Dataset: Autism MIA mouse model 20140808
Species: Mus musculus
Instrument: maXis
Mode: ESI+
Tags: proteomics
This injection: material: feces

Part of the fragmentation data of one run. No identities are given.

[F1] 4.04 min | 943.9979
**faint** 138.8525 915.3118
**moderate** 337.3657 734.6889 798.1345 883.9362
**intense** 236.1842 904.7007 943.9911

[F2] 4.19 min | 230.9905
**moderate** 124.0402 125.0276 131.0526 133.0841 168.9736 180.0012 228.1255 229.1478
**intense** 118.0486 122.0221 127.9999 143.0164 156.9989 166.0025 168.0856 174.9998 186.1052 186.8411 189.0058 203.0058 212.0976 229.1198

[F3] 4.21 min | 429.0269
**moderate** 111.0793 129.0183 137.0659 140.0289 165.0729 176.0668 176.9544 199.0646 200.0899 201.0191 206.9882 216.9806 252.9950 331.1530 344.9836 365.0020 409.0266 427.1138
**intense** 139.0020 147.0265 215.0035 236.9991

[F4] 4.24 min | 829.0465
**moderate** 195.9655 215.0144 258.9869 270.9673 330.9975 340.9758 362.2607 363.9793 375.2810 382.9918 445.9915 446.9963 464.9632 494.6518 537.9937 541.9933 638.0129 639.0042 640.0136
**intense** 358.9823 444.9888 637.0248

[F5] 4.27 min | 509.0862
**moderate** 129.0188 175.0236 176.0325 182.0077 196.0824 196.8935 212.0717 219.0223 222.9952 285.9720 289.0583 290.9261 314.0756 315.0849 319.0587 319.9961 409.0261
**intense** 241.0774 252.1115 315.0486 317.0563 319.0154

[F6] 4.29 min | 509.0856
**moderate** 109.0246 154.9847 156.9714 175.0444 211.0592 217.0842 221.1135 224.9680 237.1170 255.0052 261.0707 296.0012 302.1564 314.7417 319.9981 328.0121 346.0213 366.1955 415.0685 422.9566
**intense** 289.0612 317.0584

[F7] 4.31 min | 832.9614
**moderate** 237.0015 257.9312 334.9629 351.9160 369.9456 430.9912 446.9669 449.9531 450.9980 451.9494 543.9500 565.0411 637.0106 640.0164
**intense** 215.0167 350.9288 368.9474 444.9861 448.8941 542.9542 638.9911 640.9257

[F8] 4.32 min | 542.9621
**moderate** 137.0075 137.9868 158.9155 161.0154 219.0544 230.9994 263.9927 271.8395 294.9858 303.0373 309.0107 345.9952 348.1289 349.9938 350.9356 423.0218 487.9956
**intense** 215.0219 349.0171 351.0097 351.0142 355.0065

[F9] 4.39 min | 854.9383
**intense** 94.9542 210.0684 215.0291 310.6874 315.0822 341.3618 368.9517 370.9825 407.0596 418.4743 430.9862 451.9481 470.9894 490.9536 514.4950 615.9405 642.6705 658.9755 662.9731 754.0336 757.0233 851.0606

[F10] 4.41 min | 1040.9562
**moderate** 175.9744 192.0713 214.9451 275.0622 408.0338 409.0788 461.9967 470.8864 503.0050 612.8014 652.8938 661.9024 663.9554 779.8541 800.9626 848.8929
**intense** 215.0175 315.0899 407.0395 576.9271 653.0038 662.8957

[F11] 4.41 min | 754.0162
**moderate** 160.0569 175.0708 187.9953 240.9061 257.9334 357.9965 430.9944 434.0660 448.8805 451.9822 520.9757 560.1767 562.0248
**intense** 251.9805 264.9904 280.0153 324.0002 367.9866 371.0032 416.0125 560.0164 561.0203

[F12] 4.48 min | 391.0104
**moderate** 196.0571 224.9889 245.1447 358.0188
**intense** 98.9797 130.9343 132.0665 159.0209 175.0234 198.0669 198.1005 202.9972 212.0070 214.9858 215.0076 216.0103 222.0399 231.0147 249.0392 293.0095 343.2012 355.0153

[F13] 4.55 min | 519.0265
**moderate** 103.0707 182.9826 185.9969 196.9870 203.9918 205.9873 206.0972 230.9777 234.9971 239.9849 257.9799 300.9966 327.2567 329.0052 329.9955 424.0099 425.0072
**intense** 215.0159 326.9936 336.0002 423.0042 423.5087

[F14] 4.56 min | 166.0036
**intense** 93.9938 98.9798 101.9976 111.0009 115.0073 115.9924 120.0055 123.0437 124.0071 126.9830 134.0034 137.9777 140.9871 144.9862 149.0814 150.0235 151.1009 151.9232 158.9634 158.9935 162.9898 163.0177

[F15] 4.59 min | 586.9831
**intense** 76.0353 142.9167 158.0173 168.0782 173.0982 175.0325 192.0577 201.0616 206.1230 259.9704 291.1061 296.1693 299.0542 299.9731 302.0706 393.0137 396.4852 398.0427 399.1503 407.0359 428.9860 469.9681

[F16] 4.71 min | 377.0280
**moderate** 176.0142 262.0616 281.0105 286.0595 290.0135 298.1402 331.0520 332.0403
**intense** 129.0212 130.0509 160.9955 162.9898 163.9890 168.0038 169.0126 180.9658 196.9829 203.9988 215.0185 248.9979 326.9912 335.9944

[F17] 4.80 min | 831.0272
**intense** 215.0103 249.9598 252.9601 258.9784 299.0747 315.0808 341.2631 359.9876 426.9830 444.9894 446.9565 446.9647 451.0060 464.9872 510.0852 544.4851 545.4785 596.0249 620.4502 637.0435 638.9846 639.9968

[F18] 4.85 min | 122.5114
**intense** 59.3553 86.8777 118.9948

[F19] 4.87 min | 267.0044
**intense** 98.9700 118.0834 124.9857 130.9573 135.0435 136.0629 136.9543 137.0590 147.0274 178.1283 181.0381 182.9130 182.9399 188.0038 192.0853 199.9832 203.1591 206.0859 207.1292 218.9809 246.8917 248.9518

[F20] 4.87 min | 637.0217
**intense** 136.0715 150.0055 196.9634 267.9742 270.9702 277.0050 293.1047 311.9686 324.1528 332.9722 350.0616 383.9672 443.5158 444.0005 444.9887 446.9763 447.0251 450.9950 451.4944 451.9846 527.9557 549.9881

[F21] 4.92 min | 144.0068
**moderate** 114.9986 117.0526 122.9684 134.9394
**intense** 97.9616 100.1086 107.9952 115.9902 116.9817 124.9720 124.9898 126.9696 133.9791 134.0041 140.9834

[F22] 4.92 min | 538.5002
**moderate** 261.9712 443.9775
**intense** 248.9390 258.9619 276.9650 302.0210 311.9893 344.0233 344.9940 345.0198 346.0071 349.0093 349.9719 354.9780 355.9677 363.9617 396.0017 435.9779 450.9821 451.9779 477.4110 529.2123

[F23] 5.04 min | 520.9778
**moderate** 117.0636 155.9718 183.9904 328.9481 336.1511 471.9489
**intense** 168.9824 186.9907 204.9970 230.9808 287.0513 326.9925 331.0431 335.9970 336.9958 375.9750 397.2180 423.0092 423.0801 424.0008 441.0251 475.4890

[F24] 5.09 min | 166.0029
**intense** 94.9989 96.9943 101.9996 106.0125 111.0124 115.0100 118.0056 120.0120 124.9788 124.9868 125.9879 133.9851 134.1162 134.9719 138.0548 138.9909 139.0378 140.9883 143.9932 144.0123 153.9742 158.9996

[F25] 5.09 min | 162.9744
**intense** 95.0648 97.0037 101.9976 108.0801 112.9947 113.0813 113.8438 113.9584 122.9730 125.9745 132.9948 133.9748 133.9980 135.0181 139.0003 141.0142 142.9841 145.0425 154.9577 156.9916 159.0036 161.1419

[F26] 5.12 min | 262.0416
**intense** 91.0751 134.9396 143.0081 149.9909 150.9861 160.9603 167.9364 168.0936 173.0008 175.0308 176.0168 188.9948 196.9578 198.0120 198.9766 199.0170 212.0079 212.9850 216.9907 229.9742 239.9645 241.9737

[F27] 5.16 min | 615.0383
**moderate** 109.9193 143.0043 168.9763 187.0073 196.9549 202.0184 230.9830 246.0300 248.9885 266.9998 278.0880 326.9869 337.0445 370.9638 385.0976 424.0141 427.1014 435.4925 511.9864 521.9780
**intense** 423.0107 423.4969

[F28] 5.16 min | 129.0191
**intense** 87.0612 116.9344 118.9296

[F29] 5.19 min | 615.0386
**intense** 125.9944 184.0116 186.9909 257.0829 267.0017 268.0142 273.0212 298.0504 329.9922 335.9936 361.9651 374.9494 421.0653 423.0037 423.5088 424.0260 424.1064 425.0242 473.3961 498.4307 520.9785 523.9145

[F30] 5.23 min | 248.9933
**intense** 96.9938 111.0081 124.9890 142.9950 151.0030 151.9918 154.0406 159.0711 162.0720 168.9801 170.8060 173.9807 177.9662 194.9063 196.0043 200.8556 201.9618 204.9881 210.9900 231.0420 231.0632 236.9641

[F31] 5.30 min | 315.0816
**intense** 124.9875 180.9422 191.9251 195.0228 196.9930 203.9673 214.9508 215.0237 232.9985 236.9517 258.9037 263.1310 266.9750 269.9415 276.9075 277.9138 277.9784 291.0174 294.9225 297.0421 310.0359 315.0834

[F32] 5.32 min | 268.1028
**intense** 107.9828 110.9745 121.0422 136.0564 136.0874 137.0448 137.0681 143.0044 153.0181 163.9964 183.9414 206.9943 213.9259 225.9473 233.9677 234.9417 244.9860 247.9484 248.1050 248.9893 251.1051 268.1035

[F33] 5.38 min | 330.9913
**moderate** 126.9696 139.0120 199.9719 240.9610 241.0484 251.9539 262.7864 262.9734 281.0406 290.9908 304.9111 304.9979 314.9312
**intense** 185.1167 222.9791 241.9945 248.9639 266.9721 267.0097 284.9853 294.9638 330.9933

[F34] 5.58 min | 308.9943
**moderate** 153.0109 156.9940 190.0047 222.0372 230.0730 252.9837 283.9781
**intense** 129.0175 166.9688 189.0030 191.0091 198.0139 208.9991 212.0047 212.9957 230.9303 233.9558 248.9909 260.9104 277.0677 280.9437 281.0104

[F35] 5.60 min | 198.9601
**moderate** 106.9933 109.0766 120.9482 122.9706 128.0697 134.9385 136.0619 157.0911 158.9984 162.1176 162.9389 164.9757 167.0021 171.9514 176.9779 178.9810 180.9763 182.0076 195.9821
**intense** 144.0025 156.9606 157.0213

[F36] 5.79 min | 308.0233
**moderate** 124.9891 130.0477 132.1111 134.0025 135.0063 139.0032 143.0093 144.0098 146.0091 147.0320 147.9960 149.9712 157.0001 159.0002 175.0207 176.0167 180.0001 189.0058 191.0063 230.9837
**intense** 212.0089 221.0123

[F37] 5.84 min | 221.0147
**intense** 87.1150 97.0368 110.9766 115.9944 130.0847 142.0526 151.0152 152.9566 156.0560 160.0431 164.9885 171.1024 174.9892 175.0287 175.9867 187.0232 187.9953 198.0065 199.9969 201.0641 203.0483 208.0484

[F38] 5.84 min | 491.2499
**intense** 148.0560 158.0745 169.0970 195.1200 215.0179 251.0737 260.2714 265.9933 297.0499 298.0334 298.1020 300.0715 301.0916 332.1848 357.9174 363.9673 401.0110 403.9430 407.0643 413.4619 452.9803 469.2348

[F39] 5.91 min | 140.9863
**moderate** 118.9232 125.0433 131.0073 135.9462
**intense** 97.9597 106.0637 110.0153 110.9411 110.9746 111.0035 112.0160 112.0371 116.0010 116.9323 121.0643 124.0292 124.0691 124.9744 128.9918 134.9418

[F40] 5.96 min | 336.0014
**intense** 48.0062 107.9622 112.9946 150.0199 168.1038 186.0348 186.8683 199.0000 212.9847 215.0146 221.0101 230.9810 248.9720 249.9848 257.0097 269.9613 271.1551 280.0577 283.0807 298.0208 304.7614 319.0994

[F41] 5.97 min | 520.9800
**moderate** 159.0686 361.0655 427.9976
**intense** 168.0059 186.9064 204.9967 215.0107 248.9926 269.9417 326.9951 327.0685 340.1581 370.9637 404.4469 417.0643 423.0072 450.0144 451.9949 472.5273 496.9672 498.4710 518.1552

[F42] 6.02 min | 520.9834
**intense** 145.0757 145.9752 159.0007 160.9876 186.9931 212.9931 241.0800 286.9777 326.9973 327.9866 335.9961 346.9607 364.9785 403.9306 405.9953 423.0008 423.5143 432.9352 441.0197 462.1039 499.9408 519.1779

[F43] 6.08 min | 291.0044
**intense** 124.9904 132.0647 140.0764 145.0136 159.0360 160.0625 160.1261 163.9939 168.0638 168.9772 177.0469 179.0794 183.9469 197.9746 200.0729 203.9867 216.9876 229.9401 235.9550 238.0672 250.9777 276.1481

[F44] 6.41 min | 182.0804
**intense** 88.9600 94.9774 97.0014 114.0579 115.9729 115.9921 117.9297 118.0009 124.9719 125.0030 128.9873 136.9981 138.0067 139.0374 140.0686 140.9905 142.9815 143.0162 146.0016 149.9845 151.9842 161.0961

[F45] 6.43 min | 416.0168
**intense** 148.0148 175.0212 204.1035 215.0111 224.0533 224.1425 232.0009 239.9823 240.9968 249.9940 257.9858 260.9164 267.0709 282.9533 301.0444 314.0188 317.0458 319.0111 328.9977 335.9956 344.0415 395.9420

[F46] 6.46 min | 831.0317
**moderate** 137.0428 184.9681 323.9453 408.9642 428.9567 446.0354 477.9856 483.5881 542.9973 551.0148 574.3043 584.5807 602.8997
**intense** 444.9866 446.0063 446.9699 464.9753 540.0913 637.0132 638.0779 639.0026 640.0033

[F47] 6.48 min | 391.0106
**intense** 134.0058 136.0715 142.9144 147.0347 148.0757 196.9746 216.9470 235.1315 248.0899 252.9650 262.1100 266.9741 286.9954 293.9698 297.0496 298.0648 301.8979 301.9692 315.7980 316.9439 338.9788 365.9984

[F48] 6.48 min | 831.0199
**intense** 278.9744 288.9829 401.0556 426.9821 428.9592 444.9892 446.9688 448.9696 451.0012 451.0703 464.9660 467.5230 484.9095 545.9806 546.4639 579.7637 628.5503 629.6226 637.0184 638.0880 638.9996 646.4885

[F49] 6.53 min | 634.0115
**intense** 93.9494 217.0170 234.0743 238.9548 248.9861 252.9591 422.9977 438.9793 439.9870 440.9836 441.0091 441.9816 442.1193 442.4716 442.9824 443.0730 444.9870 450.9842 460.9654 480.4223 534.9962 538.0026

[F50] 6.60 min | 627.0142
**moderate** 98.9739 266.9998 329.9853 336.9898 395.1873 409.0280 435.0777 444.0065 532.0121
**intense** 248.9752 335.9792 337.9724 430.9825 432.0026 434.0026 434.4848 434.9904 436.0695 437.9928 438.9805 531.0048 531.4953

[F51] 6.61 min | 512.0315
**moderate** 158.9985 166.9200 173.0222 217.0054 244.0908 318.0313 319.1564 321.9617 322.0580 335.3091 416.0905 427.9896
**intense** 175.0293 186.9985 232.0009 248.9897 318.0679 319.0088 320.0022 328.0142 416.0089 423.0114

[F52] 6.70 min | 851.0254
**moderate** 659.9387 660.0838
**intense** 215.0166 364.9977 366.9148 374.9569 387.0858 451.4746 453.9665 464.9622 466.9715 467.0919 468.9561 490.9564 560.0034 561.4758 562.4562 596.5142 658.9874 659.9855 808.0024 808.0159

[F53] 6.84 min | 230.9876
**moderate** 97.0017 101.9975 116.0652 134.0042 136.9984 141.0024 146.0052 148.0900 158.0122 162.0240 170.0765 200.0174
**intense** 114.0618 153.0148 156.9994 176.0141 179.9955 189.0072 191.0023 198.0209 212.0136 220.0771

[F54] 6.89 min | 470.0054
**moderate** 167.9466 190.0320 354.6935 434.0137
**intense** 123.0589 175.0656 186.9853 187.0070 211.1143 263.9641 266.0616 266.1168 267.0323 273.9488 276.1186 278.0317 287.0692 343.8133 351.9501 380.1889 424.0168 433.9799

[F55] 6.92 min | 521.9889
**intense** 165.8785 173.9833 178.9145 178.9756 186.9921 189.9935 196.0266 196.9876 214.9975 230.9845 239.9861 268.1120 324.1416 326.9913 328.0482 330.0905 332.0435 405.4952 409.0224 418.6657 423.0167 425.0490

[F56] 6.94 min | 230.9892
**moderate** 104.0357 115.9943 176.1272 190.9991 229.0873
**intense** 120.0096 134.0077 144.0119 153.0057 156.9962 166.0499 167.0099 171.1880 176.0184 179.9949 185.0038 186.0074 189.0043 197.9828 212.0057 215.0193 229.1234

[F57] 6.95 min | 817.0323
**moderate** 333.9799
**intense** 337.9821 338.9896 347.9777 356.0160 398.9903 409.0122 412.9745 430.0113 430.9914 431.1291 434.9843 435.4850 436.9785 438.9659 530.0112 531.0011 531.0730 542.7037 623.0193 625.0026 627.5070

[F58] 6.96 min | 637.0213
**moderate** 188.9507 253.0246 348.0438 374.9533 381.2168
**intense** 162.9642 205.0052 206.9972 267.9850 275.9631 287.1229 302.0251 349.9495 363.1578 379.9763 430.9811 440.9784 441.1496 441.9904 442.9810 443.9722 447.0832

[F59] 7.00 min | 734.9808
**intense** 123.0635 254.9486 277.9614 300.0558 313.0021 353.9528 363.9801 367.9677 445.9958 446.5041 449.0455 450.4793 450.9689 451.9733 531.0215 539.4768 540.5673 542.9420 545.5114 545.9810 546.0549 734.9703

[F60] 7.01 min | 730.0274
**moderate** 215.0080 325.9524 328.9929 372.9789 387.0396 411.6732 435.4886 441.9886 451.4909 452.9672 472.6876 538.4982 538.9984 539.4998 539.9914 540.4933 541.0309 542.4688 542.9332
**intense** 363.9780 450.9823 537.9979

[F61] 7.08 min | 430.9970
**moderate** 103.0174 139.8759 174.9840 175.9876 183.0446 188.0117 189.9743 204.9995 218.9898 237.0927 240.0974 241.0587 274.9038 318.9359 333.0552 334.9790 335.9755 338.1560
**intense** 132.9924 215.0150 223.9671 236.9983

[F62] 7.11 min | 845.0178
**intense** 215.0169 370.4240 400.0164 438.9850 450.9853 451.4837 461.9565 462.9345 478.9744 550.3421 555.9728 556.9639 557.4779 559.9873 560.9490 646.0132 646.4764 652.9796 653.0069 653.5084 656.9955 737.5161

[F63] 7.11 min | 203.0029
**intense** 99.0293 110.0590 111.0081 112.1212 128.0259 138.9572 140.0007 141.0189 141.0685 144.1124 149.0085 151.0055 158.1176 161.0132 166.9508 169.0151 170.0885 172.0132 174.0149 181.0207 184.0927 201.1094
